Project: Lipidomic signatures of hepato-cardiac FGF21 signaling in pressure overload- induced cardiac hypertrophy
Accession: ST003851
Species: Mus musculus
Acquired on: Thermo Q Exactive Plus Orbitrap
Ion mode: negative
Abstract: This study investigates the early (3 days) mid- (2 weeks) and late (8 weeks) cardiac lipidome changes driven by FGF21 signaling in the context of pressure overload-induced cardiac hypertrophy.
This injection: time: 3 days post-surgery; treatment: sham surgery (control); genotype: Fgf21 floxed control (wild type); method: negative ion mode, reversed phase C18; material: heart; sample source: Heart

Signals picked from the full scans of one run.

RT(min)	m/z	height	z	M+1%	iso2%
5.34	565.0123	6.7e4	-	-	-
5.34	569.0243	6.5e4	-	-	-
5.35	842.5351	1.6e5	1	42	-
5.35	204.9395	1.4e5	-	-	-
5.35	891.5506	1.2e5	1	69	-
5.35	451.0390	1.1e5	-	-	-
5.35	597.0188	9.1e4	-	-	-
5.35	493.0496	8.6e4	-	-	-
5.35	171.0063	8.0e4	-	-	-
5.35	198.9409	7.5e4	-	-	-
5.35	671.0354	7.0e4	-	-	-
5.35	499.0410	7.0e4	-	-	-
5.35	873.7146	6.8e4	-	-	-
5.35	463.0394	6.6e4	-	-	-
5.35	715.0409	6.5e4	-	-	-
5.35	575.0164	6.3e4	-	-	-
5.35	377.0249	6.3e4	-	-	-
5.36	323.0139	1.6e5	-	-	-
5.36	816.5444	1.5e5	-	-	-
5.36	339.0086	1.2e5	-	-	-
5.36	601.0309	9.1e4	-	-	-
5.36	407.0153	7.8e4	-	-	-
5.36	183.0064	7.3e4	-	-	-
5.36	180.9724	7.3e4	-	-	-
5.36	429.0171	7.1e4	-	-	-
5.36	639.0287	6.9e4	-	-	-
5.36	347.0340	6.5e4	-	-	-
5.37	212.9970	9.5e4	-	-	-
5.37	201.9400	9.5e4	-	-	-
5.37	929.5162	9.2e4	-	-	-
5.37	425.0060	8.1e4	-	-	-
5.37	361.0118	7.9e4	-	-	-
5.37	295.0013	7.9e4	-	-	-
5.37	445.0121	7.8e4	-	-	-
5.37	461.0436	7.1e4	-	-	-
5.37	547.0583	6.3e4	-	-	-
5.38	864.5326	2.3e5	1	57	43
5.38	763.5126	1.3e5	-	-	-
5.38	479.0339	1.0e5	-	-	-
5.38	164.8942	8.3e4	-	-	-
5.38	1004.5187	7.7e4	-	-	-
5.39	1024.4929	3.3e5	-	-	-
5.39	814.5196	2.8e5	-	-	-
5.39	162.8922	1.6e5	-	-	-
5.39	447.0277	1.0e5	-	-	-
5.39	162.9975	9.5e4	-	-	-
5.39	533.0423	8.9e4	-	-	-
5.39	158.8918	8.7e4	-	-	-
5.39	661.0684	7.1e4	-	-	-
5.39	639.0658	6.7e4	-	-	-
5.39	269.0055	6.7e4	-	-	-
5.39	531.0272	6.6e4	-	-	-
5.39	509.0244	6.4e4	-	-	-
5.40	942.5492	1.7e5	-	-	-
5.40	332.9985	1.1e5	-	-	-
5.40	928.5120	1.1e5	-	-	-
5.40	583.0398	9.4e4	-	-	-
5.40	417.0175	8.5e4	-	-	-
5.40	163.0001	7.6e4	-	-	-
5.40	215.0917	7.1e4	-	-	-
5.40	435.0079	7.0e4	-	-	-
5.40	569.0437	6.3e4	-	-	-
5.41	790.5035	3.3e5	1	43	-
5.41	397.0310	1.4e5	-	-	-
5.41	908.4235	1.3e5	-	-	-
5.41	879.5748	1.2e5	-	-	-
5.41	160.8915	1.2e5	-	-	-
5.41	537.0182	9.1e4	-	-	-
5.41	276.9916	8.4e4	-	-	-
5.41	190.8873	7.9e4	-	-	-
5.41	665.0438	7.4e4	-	-	-
5.41	493.0128	6.8e4	-	-	-
5.41	591.0282	6.5e4	-	-	-
5.41	415.0580	6.5e4	-	-	-
5.41	591.0472	6.4e4	-	-	-
5.41	231.0869	6.2e4	-	-	-
5.42	1022.4921	2.9e5	-	-	-
5.42	173.9250	2.1e5	-	-	-
5.42	170.9863	1.6e5	-	-	-
5.42	1025.4939	1.6e5	-	-	-
5.42	187.9772	1.5e5	-	-	-
5.42	152.9957	1.4e5	-	-	-
5.42	910.4241	1.3e5	-	-	-
5.42	293.1763	1.2e5	-	-	-
5.42	202.9387	1.1e5	-	-	-
5.42	455.0144	1.0e5	-	-	-
5.42	435.0273	9.0e4	-	-	-
5.42	559.0410	8.9e4	-	-	-
5.42	381.0199	8.4e4	-	-	-
5.42	545.0426	8.0e4	-	-	-
5.42	313.0122	7.9e4	-	-	-
5.42	248.9991	7.7e4	-	-	-
5.42	477.0183	6.8e4	-	-	-
5.42	283.0212	6.8e4	-	-	-
5.42	174.9977	6.8e4	-	-	-
5.42	681.0379	6.7e4	-	-	-
5.42	187.8877	6.5e4	-	-	-
5.42	169.0070	6.5e4	-	-	-
5.42	242.1759	6.4e4	-	-	-
5.43	990.5438	1.3e5	-	-	-
